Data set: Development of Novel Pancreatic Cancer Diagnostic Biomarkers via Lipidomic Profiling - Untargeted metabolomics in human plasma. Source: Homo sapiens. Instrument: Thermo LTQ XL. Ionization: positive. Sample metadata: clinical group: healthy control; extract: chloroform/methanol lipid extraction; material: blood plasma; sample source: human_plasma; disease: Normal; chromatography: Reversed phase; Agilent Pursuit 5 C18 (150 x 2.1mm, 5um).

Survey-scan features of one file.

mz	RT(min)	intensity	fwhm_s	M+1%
331.282	4.16	8.0e5	8	-
256.262	4.17	9.5e6	4	17
325.308	4.17	2.4e6	15	-
343.319	4.17	1.4e6	15	-
278.244	4.17	9.3e5	2	-
365.300	4.17	8.5e5	6	-
510.352	4.20	3.5e6	5	27
104.114	4.20	5.7e5	3	-
482.358	4.25	5.6e6	4	26
282.277	4.27	6.6e6	4	18
269.225	4.27	1.9e6	4	-
228.231	4.28	2.0e7	3	16
346.272	4.29	2.7e6	4	-
546.350	4.30	5.7e5	2	-
508.374	4.33	2.0e6	5	-
331.282	4.33	1.1e6	5	-
353.264	4.33	1.0e6	15	-
348.309	4.33	1.0e6	4	-
230.247	4.35	2.2e6	7	-
242.247	4.35	8.0e5	3	-
104.114	4.35	6.1e5	16	-
281.171	4.35	4.9e5	4	-
283.273	4.35	1.1e6	2	-
316.319	4.35	9.0e5	3	-
546.350	4.39	3.1e6	4	-
524.368	4.39	1.6e7	8	28
482.322	4.45	5.3e5	3	-
316.319	4.50	1.3e6	11	-
318.314	4.50	9.8e5	8	-
300.288	4.50	6.3e5	2	-
242.247	4.51	4.7e6	4	17
228.194	4.52	5.2e5	2	-
260.192	4.52	4.0e5	14	-
270.278	4.53	1.0e7	4	18
281.171	4.57	3.9e5	8	-
508.374	4.59	6.4e5	2	-
306.275	4.62	6.6e6	3	18
284.293	4.63	1.1e7	4	19
413.264	4.64	7.0e6	5	27
149.022	4.65	1.9e6	4	-
391.282	4.65	2.6e7	5	26
279.158	4.65	1.2e6	4	-
551.422	4.67	1.0e6	2	-
473.315	4.69	1.9e6	4	-
310.309	4.69	3.3e6	3	-
381.296	4.69	2.0e6	3	-
510.389	4.69	1.8e6	3	-
376.340	4.69	1.6e6	4	-
371.314	4.70	3.7e6	4	-
312.325	4.73	3.1e6	4	21
298.309	4.75	3.7e5	2	-
256.262	4.76	4.0e7	4	18
284.293	4.76	5.8e5	3	-
199.168	4.82	4.4e5	11	-
336.324	4.82	4.1e5	3	-
311.304	4.83	8.0e5	4	-
104.114	4.83	4.4e5	16	-
185.116	4.83	2.5e5	7	-
219.173	4.86	3.5e5	3	-
388.340	4.86	2.5e5	2	-
282.278	4.87	3.5e5	11	-
325.308	4.90	7.2e5	5	-
371.314	4.94	4.6e5	3	-
209.051	4.94	3.8e5	17	-
324.325	4.94	3.4e5	2	-
135.101	4.95	6.2e5	23	-
260.192	4.95	4.3e5	21	-
230.246	4.95	4.0e5	11	-
326.340	4.95	3.5e5	5	-
195.035	4.96	4.1e5	22	-
419.314	4.99	5.1e5	11	-
270.278	5.00	1.3e7	4	18
298.309	5.00	1.9e7	4	21
320.291	5.01	1.5e6	4	-
281.171	5.01	4.7e5	14	-
312.325	5.05	1.5e6	4	-
282.278	5.05	1.0e6	3	-
104.114	5.07	3.7e5	3	-
360.322	5.12	4.6e6	4	22
435.358	5.14	2.5e7	5	26
338.340	5.14	1.2e7	5	23
457.339	5.14	2.7e6	6	24
323.233	5.14	2.2e6	5	-
211.108	5.14	7.6e5	3	-
98.983	5.15	1.4e6	5	-
340.355	5.22	5.1e6	4	23
362.337	5.22	1.9e6	3	-
424.340	5.22	1.5e6	16	-
268.298	5.22	4.9e5	2	-
379.316	5.24	5.2e5	2	-
425.343	5.25	4.2e5	3	-
284.293	5.26	4.1e7	6	20
445.366	5.26	4.4e5	2	-
391.282	5.26	4.1e5	26	-
368.387	5.29	5.7e5	4	-
195.035	5.29	4.7e5	51	-
298.309	5.31	2.6e6	4	18
338.340	5.35	2.6e5	2	-
157.083	5.35	2.6e5	29	-
185.116	5.35	2.1e5	11	-
370.330	5.40	2.0e5	3	-
466.532	5.50	8.0e5	22	-
372.291	5.50	7.0e5	10	-
135.101	5.50	6.2e5	55	-
260.192	5.50	4.7e5	34	-
244.262	5.50	3.3e5	13	-
308.293	5.50	1.3e6	4	-
209.051	5.50	6.5e5	31	-
298.309	5.52	1.3e6	4	-
326.340	5.53	3.1e5	2	-
281.171	5.55	5.3e5	34	-
149.116	5.55	2.8e5	45	-
429.370	5.57	2.5e6	4	31
312.325	5.57	7.4e5	5	-
469.363	5.57	2.7e5	2	-
396.418	5.60	1.5e6	7	24
340.356	5.63	4.6e5	4	-
531.405	5.64	6.0e5	3	-
326.340	5.65	4.3e5	3	-
366.371	5.65	3.3e5	2	-
675.540	5.70	1.8e6	5	40
322.309	5.76	2.7e5	3	-
701.556	5.81	1.5e6	7	41
312.325	5.83	3.7e5	6	-
396.418	5.84	4.2e5	5	-
276.215	5.89	1.5e5	5	-
185.104	5.90	1.5e5	10	-
442.351	5.91	5.4e5	5	-
410.433	5.92	1.5e5	3	-
730.534	5.96	2.9e5	6	-
689.556	5.99	6.6e5	5	37
83.046	6.00	1.2e5	12	-
185.116	6.01	1.4e5	11	-
185.099	6.02	1.3e5	10	-
756.550	6.03	2.1e5	5	-
780.549	6.10	5.1e5	6	48
185.104	6.15	9.7e4	4	-
424.449	6.17	3.4e5	5	29
782.567	6.19	3.9e5	6	50
663.450	6.25	4.6e5	5	47
703.571	6.26	2.3e6	5	44
115.262	6.28	7.6e4	5	-
806.565	6.34	6.3e5	6	45
732.549	6.40	1.5e5	4	-
729.586	6.40	1.5e5	5	-
431.386	6.40	7.9e4	3	-
195.035	6.41	9.1e4	9	-
115.259	6.41	7.6e4	4	-
782.566	6.46	9.5e5	6	43
808.581	6.51	9.0e4	5	-
758.566	6.54	1.2e6	10	46
115.267	6.59	4.6e4	3	-
242.283	6.70	4.2e5	13	-
209.050	6.70	2.2e5	12	-
195.035	6.70	1.7e5	11	-
429.370	6.73	1.3e5	4	-
379.352	6.73	1.3e6	8	21
808.580	6.74	1.7e5	8	-
143.045	6.76	1.2e5	9	-
185.092	6.79	1.7e5	10	-
83.046	6.79	1.1e5	7	-
452.480	6.83	4.3e5	9	-
281.170	6.83	1.6e5	3	-
784.581	6.84	1.1e6	5	47
792.586	6.85	3.1e5	5	-
818.602	6.85	2.0e5	4	-
810.596	6.88	2.6e5	4	-
61.064	6.89	2.9e6	10	-
742.570	6.89	1.3e6	5	45
369.349	6.89	1.3e6	3	27
768.587	6.92	1.3e6	5	49
772.581	6.92	3.8e5	5	57
426.355	6.94	3.3e5	9	-
281.171	6.94	1.8e5	3	-
259.189	6.95	1.0e6	22	-
794.601	6.95	4.0e5	3	51
195.035	6.96	2.0e5	5	-
731.602	6.97	2.4e5	5	-
732.605	6.99	9.9e4	3	-
834.596	7.00	1.8e5	7	-
734.565	7.00	1.1e5	4	-
760.582	7.10	7.8e5	8	44
810.596	7.21	3.9e5	7	53
281.171	7.24	8.9e4	6	-
115.014	7.24	8.0e4	3	-
786.596	7.34	6.3e5	14	-
787.600	7.40	3.1e5	14	26
185.092	7.46	3.5e5	23	-
115.014	7.46	1.1e5	8	-
258.278	7.49	1.3e6	29	18
83.046	7.50	2.9e5	23	-
157.082	7.50	2.5e5	11	-
813.616	7.58	1.7e5	8	-
812.613	7.62	3.4e5	11	-
480.511	7.71	8.7e5	7	34
636.552	7.71	2.0e5	5	-
746.602	7.72	1.8e5	6	-
260.192	7.76	2.5e5	15	-
391.282	7.77	1.4e5	6	-
796.618	7.81	2.3e5	6	-
759.633	7.88	4.0e5	7	49
185.092	7.92	9.1e5	5	-
143.045	7.92	6.2e5	5	-
115.014	7.92	2.7e5	5	-
100.998	7.93	2.2e5	5	-
788.613	8.01	4.3e5	9	48
785.649	8.10	2.0e5	11	48
811.665	8.16	4.8e5	11	50
171.098	8.20	1.1e5	4	-
814.628	8.26	1.8e5	5	-
313.272	8.31	1.6e5	10	-
612.553	8.34	2.8e5	6	-
638.568	8.43	2.1e5	6	-
773.650	8.44	2.7e5	9	-
149.116	8.50	1.7e5	3	-
195.035	8.55	3.3e5	60	-
276.215	8.56	2.1e5	24	-
391.282	8.57	2.8e5	23	-
647.455	8.58	6.3e5	9	47
799.665	8.61	5.1e5	10	50
157.061	8.63	2.8e5	5	-
185.092	8.63	9.5e5	11	-
143.045	8.63	6.7e5	11	-
115.014	8.63	2.9e5	9	-
100.998	8.63	2.3e5	4	-
508.542	8.69	8.3e5	12	39
281.171	8.74	9.5e5	20	-
171.098	8.74	2.2e5	14	-
157.082	8.75	4.5e5	17	-
83.046	8.79	3.9e5	15	-
272.293	8.82	3.5e5	27	-
466.496	8.82	2.9e5	6	-
391.282	8.82	2.4e5	13	-
276.215	8.82	2.0e5	8	-
369.349	8.85	6.2e5	11	-
149.116	8.86	1.6e5	8	-
787.665	8.95	3.5e5	12	48
813.682	9.00	5.3e5	25	50
157.060	9.04	1.6e5	2	-
157.065	9.08	2.2e5	2	-
185.092	9.09	6.9e5	21	-
143.045	9.09	4.9e5	20	-
100.998	9.09	2.0e5	15	-
157.061	9.13	2.0e5	8	-
115.014	9.15	2.7e5	17	-
171.098	9.15	2.1e5	29	-
104.114	9.20	1.8e5	10	-
463.445	9.32	5.0e5	11	-
104.114	9.39	1.6e5	4	-
260.192	9.55	3.5e5	207	-
391.282	9.55	2.8e5	48	-
369.350	9.55	2.7e5	15	-
276.215	9.55	2.2e5	18	-
149.116	9.55	1.9e5	19	-
688.599	9.55	1.7e5	5	-
199.168	9.56	1.6e5	9	-
185.097	9.58	3.0e5	5	-
115.014	9.65	2.8e5	16	-
100.998	9.65	2.1e5	8	-
801.681	9.67	3.0e5	12	-
157.061	9.68	2.2e5	8	-
276.216	9.85	1.9e5	9	-
536.574	10.02	5.6e5	11	38
270.314	10.11	2.7e6	23	19
171.098	10.11	2.4e5	37	-
286.309	10.30	4.2e6	52	18
171.098	10.30	2.4e5	11	-
815.697	10.42	2.8e5	10	-
495.567	10.57	1.9e5	11	-
494.563	10.61	5.9e5	41	-
650.641	10.72	2.6e5	7	-
391.282	10.85	2.1e5	11	-
391.282	10.96	2.0e5	5	-
158.963	11.01	2.2e5	36	-
391.282	11.15	1.8e5	3	-
369.350	11.33	3.1e5	35	-
258.278	11.35	6.2e5	103	-
157.061	11.75	2.1e5	12	-
391.282	11.76	2.1e5	8	-
158.963	11.77	2.7e5	58	-
522.558	11.95	5.2e5	11	-
544.540	11.95	2.4e5	5	-
282.174	12.43	2.1e5	14	-
367.334	12.59	4.8e5	12	-
369.349	12.59	3.3e5	18	-
287.312	12.66	1.8e5	4	-
185.092	12.74	1.0e6	369	-
143.045	12.74	7.2e5	410	-
100.998	12.74	2.6e5	128	-
157.061	12.83	2.9e5	131	-
90.976	12.84	2.5e5	15	-
282.174	12.85	2.7e5	24	-
690.615	13.15	3.2e5	34	-
695.571	13.17	2.9e5	35	-
282.174	13.36	2.3e5	31	-
287.312	13.51	2.0e5	4	-
287.312	13.68	2.0e5	7	-
260.192	13.85	2.7e5	275	-
282.174	13.85	2.3e5	20	-
369.349	13.96	5.5e5	41	-
645.555	13.96	2.4e5	18	-
157.061	14.04	2.4e5	6	-
410.470	14.20	2.5e5	17	-
533.524	14.25	8.8e5	14	32
550.589	14.27	3.1e5	12	-
90.976	14.42	2.7e5	94	-
391.282	14.42	2.4e5	6	-
195.035	14.42	2.2e5	24	-
391.282	14.59	2.1e5	8	-
282.174	14.70	2.1e5	28	-
671.571	14.75	3.5e5	76	-
666.615	14.75	3.2e5	72	-
369.349	15.20	8.8e5	55	30
195.035	15.52	2.2e5	53	-
90.976	15.52	2.0e5	6	-
226.950	15.73	5.9e5	65	-
282.174	15.74	2.2e5	86	-
90.976	15.84	3.0e5	58	-
157.061	16.26	3.1e5	172	-
100.998	16.26	3.0e5	179	-
115.014	16.27	3.7e5	403	-
104.114	16.86	2.0e5	4	-
522.594	16.99	2.6e5	40	-
209.051	17.14	8.6e5	412	-
195.035	17.28	6.1e5	19	-
438.501	17.28	4.6e5	20	-
83.046	17.55	4.8e6	15	-
158.963	17.55	3.6e6	16	-
90.976	17.55	3.2e6	16	-
362.924	17.55	8.6e5	16	-
430.912	17.55	4.1e5	3	-
226.950	17.56	4.3e6	17	-
294.937	17.56	9.7e5	16	-
157.082	17.57	1.1e6	32	-
220.933	17.70	4.9e5	4	-
259.189	17.74	2.4e6	297	-
205.073	17.78	1.6e7	7	-
191.022	17.78	2.7e6	8	-
274.974	17.78	1.6e6	6	-
145.016	17.79	1.4e7	7	-
177.042	17.79	1.6e6	7	-
163.027	17.79	7.5e5	4	-
214.917	17.79	7.0e5	2	-
84.959	17.79	6.8e5	2	-
129.039	17.80	2.1e6	6	-
161.065	17.80	1.9e6	6	-
206.077	17.80	1.2e6	7	-
189.096	17.82	9.4e6	7	10
121.121	18.33	3.3e7	62	-
152.946	18.67	3.4e5	21	-
199.168	18.79	4.0e5	56	-
185.116	18.91	3.5e5	63	-
121.121	18.93	3.4e7	19	-
199.168	19.08	3.7e5	4	-
121.121	19.17	3.9e7	5	-
103.111	19.18	1.9e7	101	-
199.168	19.19	3.5e5	5	-
121.121	19.26	3.7e7	6	-
199.168	19.35	3.4e5	6	-
121.121	19.48	4.0e7	22	-
103.111	19.48	2.0e7	29	-
195.035	19.53	4.0e5	113	-
199.168	19.60	3.3e5	13	-
121.121	19.68	3.6e7	2	-
121.121	19.72	3.7e7	2	-
121.121	19.75	3.6e7	2	-
191.021	19.79	3.4e5	9	-
